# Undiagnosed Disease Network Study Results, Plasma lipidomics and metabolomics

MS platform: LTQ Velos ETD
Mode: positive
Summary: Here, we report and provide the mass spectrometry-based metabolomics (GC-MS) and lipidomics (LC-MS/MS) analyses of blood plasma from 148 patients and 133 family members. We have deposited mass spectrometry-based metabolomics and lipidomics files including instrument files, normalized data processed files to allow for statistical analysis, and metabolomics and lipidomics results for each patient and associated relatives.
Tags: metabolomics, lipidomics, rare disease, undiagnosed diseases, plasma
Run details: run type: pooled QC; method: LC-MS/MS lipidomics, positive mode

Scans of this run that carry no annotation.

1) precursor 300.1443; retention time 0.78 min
#ProductMz;Relative
94.0816;101
165.0790;95
168.1675;76
173.1074;135
197.0995;142
199.0144;100
222.0273;79
236.2582;84
240.1630;172
241.1804;89
254.0833;104
265.1925;225
282.2192;513
283.1244;999

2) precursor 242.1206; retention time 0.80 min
#ProductMz;Relative
102.0766;82
128.1260;106
151.9919;286
153.9601;184
164.9801;85
182.0253;205
183.2223;241
184.0893;96
198.8724;118
200.0155;109
200.8815;108
214.2336;146
224.0220;999
225.0711;497

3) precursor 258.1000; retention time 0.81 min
#ProductMz;Relative
99.0265;487
101.9862;90
129.0408;292
131.1614;113
168.0654;140
182.0883;74
184.1948;100
198.8068;80
213.0403;335
215.0849;134
217.0461;285
223.2142;243
226.2033;109
241.1270;999

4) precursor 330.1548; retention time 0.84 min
#ProductMz;Relative
165.0303;80
180.9746;46
186.0282;320
206.2517;43
207.0771;999
253.0377;54
258.0695;76
268.2686;46
271.1897;52
272.1501;178
311.3615;66
312.1532;234
313.1711;203
320.1060;49

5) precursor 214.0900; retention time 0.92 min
#ProductMz;Relative
102.0250;181
138.0763;293
139.1211;52
153.9620;87
154.9701;71
157.0113;135
157.9658;473
172.0499;155
179.0575;196
184.9793;152
191.8435;46
196.0807;953
197.1302;999

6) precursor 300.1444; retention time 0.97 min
#ProductMz;Relative
112.0322;81
124.0361;114
142.9409;82
165.0323;62
166.9412;55
179.1639;49
212.1951;167
223.1120;71
224.1287;67
238.1290;95
241.1748;136
254.2058;66
255.9798;55
283.2268;999

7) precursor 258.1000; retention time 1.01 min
#ProductMz;Relative
99.0426;651
135.1392;88
137.1439;96
141.1249;108
186.1250;133
198.9004;122
200.1003;92
207.8423;96
212.8009;113
216.1805;97
216.9903;93
230.2356;225
240.2609;952
241.1778;999

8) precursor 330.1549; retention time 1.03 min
#ProductMz;Relative
144.9542;94
155.1933;42
165.1072;42
180.0199;29
185.9932;394
207.1087;999
256.1264;40
258.1943;73
270.2173;50
272.2031;69
289.2658;28
294.7866;84
312.2799;136
313.1631;147

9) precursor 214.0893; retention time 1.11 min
#ProductMz;Relative
70.0463;476
98.9948;123
122.9609;146
149.9239;218
151.1323;215
152.0276;337
156.8086;318
157.8656;163
168.1125;228
172.1628;867
178.1827;185
179.0573;999
196.0439;432
197.1334;794

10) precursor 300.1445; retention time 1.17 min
#ProductMz;Relative
105.9984;88
129.0512;108
168.1063;78
214.9395;40
223.1611;189
226.0188;64
237.1140;41
254.2050;59
258.2564;84
264.1349;90
265.2064;61
270.1455;68
282.1134;613
283.1067;999

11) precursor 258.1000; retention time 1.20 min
#ProductMz;Relative
98.9992;879
168.0156;202
170.0871;70
186.1723;72
187.8500;65
198.0370;93
199.1219;78
213.1502;140
216.0683;251
216.9522;72
223.1771;266
229.9449;71
240.2175;178
241.2451;999

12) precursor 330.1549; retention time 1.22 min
#ProductMz;Relative
145.1341;59
186.1028;382
207.0812;999
209.0790;43
210.0897;46
210.9352;45
245.0403;66
268.2242;61
270.0796;60
271.2955;82
272.2242;88
312.3036;132
313.2952;257
330.1558;614

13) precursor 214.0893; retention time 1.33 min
#ProductMz;Relative
105.0123;52
118.9677;272
123.0414;257
142.1404;61
152.0432;113
158.0584;448
168.1097;283
170.0744;348
172.2035;199
179.1858;106
185.1058;41
186.0040;31
196.1384;999
197.1801;759

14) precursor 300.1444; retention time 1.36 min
#ProductMz;Relative
85.0796;71
106.0444;74
134.9829;90
139.9926;46
178.1445;82
212.0323;125
239.9804;252
240.9502;181
255.2867;157
255.9832;94
258.2115;345
281.2982;62
282.2738;999
283.1345;906

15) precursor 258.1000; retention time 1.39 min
#ProductMz;Relative
98.9102;565
112.1229;40
122.0430;110
138.0938;79
149.9880;65
173.0833;103
184.8291;75
190.1786;64
198.0827;171
216.8915;352
226.2405;56
240.2308;266
241.1884;999
241.8709;46

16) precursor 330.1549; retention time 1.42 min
#ProductMz;Relative
145.1363;42
165.0818;61
186.0060;209
187.0781;32
207.0063;999
213.0987;42
253.0730;50
258.1331;60
272.1415;110
273.2182;33
284.2799;49
288.7720;34
312.2402;75
313.2055;128

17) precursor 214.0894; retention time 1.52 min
#ProductMz;Relative
58.0477;78
83.0474;99
112.0582;226
126.9476;72
138.1374;206
141.0880;57
142.0786;68
155.0045;161
158.0606;595
167.8024;179
172.1060;219
186.2213;96
196.1586;999
197.0828;768

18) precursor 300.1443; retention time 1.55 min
#ProductMz;Relative
106.1165;131
136.1040;76
212.1169;147
214.1417;68
226.0029;80
233.2321;62
240.3039;115
241.2625;51
251.2325;51
254.1591;169
256.2028;99
265.3127;81
282.2698;761
283.2122;999

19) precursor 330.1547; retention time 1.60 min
#ProductMz;Relative
73.0990;81
145.0724;47
165.1055;75
186.0209;352
207.1905;999
238.9772;47
244.9744;48
258.0688;56
272.1564;95
284.7364;52
287.2388;44
295.1889;68
312.2435;162
313.1840;250

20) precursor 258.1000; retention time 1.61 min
#ProductMz;Relative
99.0379;585
109.0543;90
123.1025;95
150.1779;94
151.0024;375
154.9964;109
186.1989;278
211.2230;131
213.0712;152
215.1154;125
216.9717;365
226.0951;261
241.2306;999
242.2759;241

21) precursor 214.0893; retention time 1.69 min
#ProductMz;Relative
73.0291;54
122.0645;138
124.0568;126
147.0240;55
153.1736;61
154.1187;76
156.1744;294
158.0160;76
169.2163;79
171.1713;102
183.9566;61
196.0119;999
197.2370;431
197.9210;100

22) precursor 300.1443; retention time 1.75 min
#ProductMz;Relative
139.0152;55
143.0734;67
168.0801;48
177.0973;49
202.2381;57
208.2206;77
238.2716;48
240.0477;47
241.0577;73
254.2766;84
258.2227;127
258.9425;57
282.2890;536
283.1288;999

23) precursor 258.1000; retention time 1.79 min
#ProductMz;Relative
98.9617;307
174.0490;104
186.0123;365
188.0166;231
196.1640;104
198.1568;156
199.1823;347
214.1836;126
216.1263;204
216.8371;143
223.1673;190
230.2246;133
240.1270;639
241.1220;999

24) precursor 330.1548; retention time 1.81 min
#ProductMz;Relative
145.1662;88
165.1158;40
186.0848;285
187.9141;39
207.1585;999
210.1347;42
245.0536;46
258.2180;47
272.2509;84
288.1197;57
294.7038;47
302.1205;58
312.3043;88
313.2304;222

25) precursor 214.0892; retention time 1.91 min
#ProductMz;Relative
88.0261;272
99.0430;471
112.0994;193
113.1443;100
121.9810;277
136.8610;153
142.0910;143
154.0912;413
155.0226;735
155.9369;182
161.0664;215
179.1097;180
186.1040;339
197.1672;999

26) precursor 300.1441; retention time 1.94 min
#ProductMz;Relative
107.0589;109
168.0762;227
196.1641;86
200.1211;68
202.1212;71
204.8622;89
209.1091;52
215.1702;72
240.1755;128
241.0287;88
257.9937;92
264.2097;66
282.1821;765
283.1010;999

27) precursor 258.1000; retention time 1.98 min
#ProductMz;Relative
99.0304;330
104.9131;57
123.1235;47
127.0963;42
149.9951;42
168.1839;53
181.1618;44
198.1742;72
207.2215;115
212.2150;127
217.0139;99
222.0128;35
230.2471;97
241.1842;999

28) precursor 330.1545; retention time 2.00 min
#ProductMz;Relative
151.1905;51
186.0394;462
187.2213;73
207.1073;999
245.0849;69
253.2674;60
258.1179;126
270.1621;92
271.2338;151
272.2230;173
289.0775;69
295.2171;85
312.3006;126
313.2755;349

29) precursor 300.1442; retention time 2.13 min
#ProductMz;Relative
142.9281;79
153.1470;69
167.2051;104
168.0703;306
198.0966;57
212.1324;153
215.0115;106
255.0216;89
255.9905;62
258.1808;61
272.1093;215
282.2141;766
283.1435;999
291.9046;56

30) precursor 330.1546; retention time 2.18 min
#ProductMz;Relative
123.0143;51
145.1528;109
156.8003;41
165.0679;95
169.1873;85
186.0880;372
207.0953;999
268.3032;75
269.1776;53
270.3222;104
271.9422;187
291.1142;50
312.1970;288
313.2315;299

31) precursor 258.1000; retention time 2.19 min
#ProductMz;Relative
99.0408;112
167.9966;133
186.1678;75
198.0548;344
200.1872;116
212.1766;72
212.9605;114
213.9852;85
215.1149;132
217.1649;240
222.0689;123
239.0668;179
240.1485;999
241.1362;879

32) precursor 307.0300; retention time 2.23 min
#ProductMz;Relative
127.0155;483
151.0157;128
181.0262;940
195.0420;74
226.8860;20
307.0345;999

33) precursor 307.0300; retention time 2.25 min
#ProductMz;Relative
126.9303;289
151.0072;47
181.0051;999
195.0095;124
247.1726;28
261.2000;24
277.0821;23
289.1105;139
290.1518;31

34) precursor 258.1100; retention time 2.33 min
#ProductMz;Relative
104.1068;962
124.9999;32
184.0734;65
258.1132;999

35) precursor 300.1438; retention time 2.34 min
#ProductMz;Relative
167.9869;416
170.1089;113
193.8974;80
209.1390;131
239.2035;83
240.0978;108
254.1050;171
254.9937;124
267.1050;202
268.0923;292
272.2200;143
281.1118;116
282.1234;848
283.1477;999

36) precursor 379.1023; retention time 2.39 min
#ProductMz;Relative
172.9241;239
176.8081;244
195.0026;261
195.0412;371
239.8281;268
250.7771;231
254.1073;258
260.1110;296
292.7711;237
321.0495;999

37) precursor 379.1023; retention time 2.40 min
#ProductMz;Relative
167.1559;26
195.0872;47
315.3089;40
319.2242;74
321.1618;999
329.0888;39
333.3306;69
335.1242;90
346.1815;66
347.3784;78
361.1375;297
363.0439;25
364.1584;23
370.8015;133

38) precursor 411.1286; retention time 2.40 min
#ProductMz;Relative
112.9888;43
127.0153;346
136.8696;44
172.1741;46
197.0558;151
226.1056;48
227.0678;999
353.0761;144

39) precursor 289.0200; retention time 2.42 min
#ProductMz;Relative
83.0996;885
126.9648;112
165.0013;171
166.0015;292
176.9429;999
195.0045;156
207.0371;78
225.0494;87
247.1023;74
257.0361;61
259.0324;144
269.9613;106
271.2206;427
272.0547;95

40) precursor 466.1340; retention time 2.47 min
#ProductMz;Relative
114.0661;999
127.0154;154
179.0473;22
197.0572;86
227.0680;508
353.0753;67
393.0865;74

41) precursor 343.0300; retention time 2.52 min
#ProductMz;Relative
166.2076;174
181.1171;196
213.9889;153
250.9804;137
255.1629;502
282.2846;999
283.1842;316
285.3186;405
295.2475;365
299.1263;177
311.1635;144
315.2203;133
325.2977;337
326.2455;176

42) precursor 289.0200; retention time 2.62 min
#ProductMz;Relative
83.0678;350
158.8962;214
165.1152;200
165.9775;211
168.0039;999
177.1050;354
201.1613;97
207.0323;248
229.0188;602
231.1826;165
243.0823;120
247.0341;98
257.1150;458
271.1745;354

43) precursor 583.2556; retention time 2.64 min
#ProductMz;Relative
297.1428;999
298.1589;66
299.1412;134
418.1422;60
419.1400;240
433.0346;107
497.0879;114
500.9898;449
514.9812;102
523.3597;47
539.1215;150
554.1285;61
565.2571;79
566.2678;125

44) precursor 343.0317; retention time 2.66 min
#ProductMz;Relative
137.0040;590
155.1527;256
186.0618;296
211.0955;644
224.9747;309
255.1222;295
261.0320;327
268.1738;999
269.2169;273
280.2384;346
283.0848;580
311.3196;338
313.0521;440
328.1000;305

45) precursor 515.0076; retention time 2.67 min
#ProductMz;Relative
104.9921;347
186.9953;999
268.9184;22
268.9985;496

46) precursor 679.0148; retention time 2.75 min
#ProductMz;Relative
104.9920;123
128.9534;30
186.9954;487
268.9171;64
268.9985;999
350.9179;93

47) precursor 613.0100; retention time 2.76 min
#ProductMz;Relative
104.9921;190
128.9536;111
144.9849;81
186.9955;526
202.9692;66
203.1741;137
226.9880;999
241.0036;149
268.9987;738
284.9724;76
285.1773;319
308.9908;53
367.1800;335
390.9939;70

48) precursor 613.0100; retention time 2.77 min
#ProductMz;Relative
390.9694;21
432.8724;50
449.0163;155
531.0224;837
553.3187;68
554.8900;999
568.3176;80
568.9912;563
583.7584;30

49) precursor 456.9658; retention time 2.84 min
#ProductMz;Relative
197.1312;42
253.0755;46
255.1699;40
267.1105;52
292.8622;999
325.1228;51
327.1398;51
369.2559;81
374.9034;960
383.1809;55
397.0593;113
398.9145;66
438.2629;46
439.2752;129

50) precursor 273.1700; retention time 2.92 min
#ProductMz;Relative
124.9173;103
125.9996;151
133.0547;348
140.9995;160
177.0448;87
198.1372;497
205.0126;146
209.1746;100
212.2657;111
213.1185;112
241.1063;107
245.1442;204
255.1653;999
256.1249;280

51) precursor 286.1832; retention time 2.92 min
#ProductMz;Relative
104.9922;158
204.1804;999
226.9043;27
227.1287;47

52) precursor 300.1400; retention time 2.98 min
#ProductMz;Relative
146.0315;43
164.9212;76
200.1368;51
240.0838;109
241.0733;180
253.3161;70
254.1523;96
255.1846;112
259.1451;189
272.1109;51
277.1212;129
281.1885;64
282.1512;491
283.0904;999

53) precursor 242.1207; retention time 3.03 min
#ProductMz;Relative
138.0905;152
166.1870;189
171.8179;207
181.9412;622
182.9655;350
194.1715;151
197.0193;149
199.0886;157
200.2348;263
201.0591;172
206.2355;175
210.2044;269
224.1562;999
225.0664;808

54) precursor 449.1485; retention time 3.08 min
#ProductMz;Relative
128.9539;28
164.9296;25
226.8846;24
260.9919;170
288.8612;21
328.8336;532
337.0237;538
346.8467;24
393.0862;999
430.7815;55

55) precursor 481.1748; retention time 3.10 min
#ProductMz;Relative
151.0153;28
181.0261;336
189.0311;197
245.0937;514
301.1559;22
369.0494;105
425.1121;999
481.1725;190

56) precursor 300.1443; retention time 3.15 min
#ProductMz;Relative
99.1360;63
100.0670;43
105.9930;39
165.0254;52
168.1604;28
212.2671;40
240.1355;38
241.2391;39
242.0492;84
254.2032;63
255.0751;37
264.0711;54
282.1769;280
283.1096;999

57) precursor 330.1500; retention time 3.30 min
#ProductMz;Relative
85.0463;104
145.0832;97
186.0405;219
207.0668;999
258.2165;89
268.3011;160
269.3097;111
270.2831;596
271.1917;168
277.2279;137
295.1630;646
298.1226;300
312.2133;442
313.1952;331

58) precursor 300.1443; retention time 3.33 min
#ProductMz;Relative
141.1303;34
164.9297;41
168.1143;91
169.1559;104
190.8156;48
201.9094;58
240.0491;72
241.2393;120
254.1205;109
257.0990;119
272.2436;35
282.1335;673
283.1103;999
284.1508;89

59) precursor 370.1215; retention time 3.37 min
#ProductMz;Relative
203.1656;58
243.2220;129
247.2978;127
257.3104;64
285.0048;87
287.1609;62
294.1313;114
306.7447;110
310.7393;51
322.1379;999
323.1971;119
338.0809;351
352.0394;274
353.1882;100

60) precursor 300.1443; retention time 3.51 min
#ProductMz;Relative
86.1178;376
123.0202;174
138.0187;80
168.1550;65
223.0980;105
239.1734;72
240.9977;260
244.1303;62
254.2870;345
258.1362;117
264.1053;96
272.1739;109
282.1423;610
283.1521;999
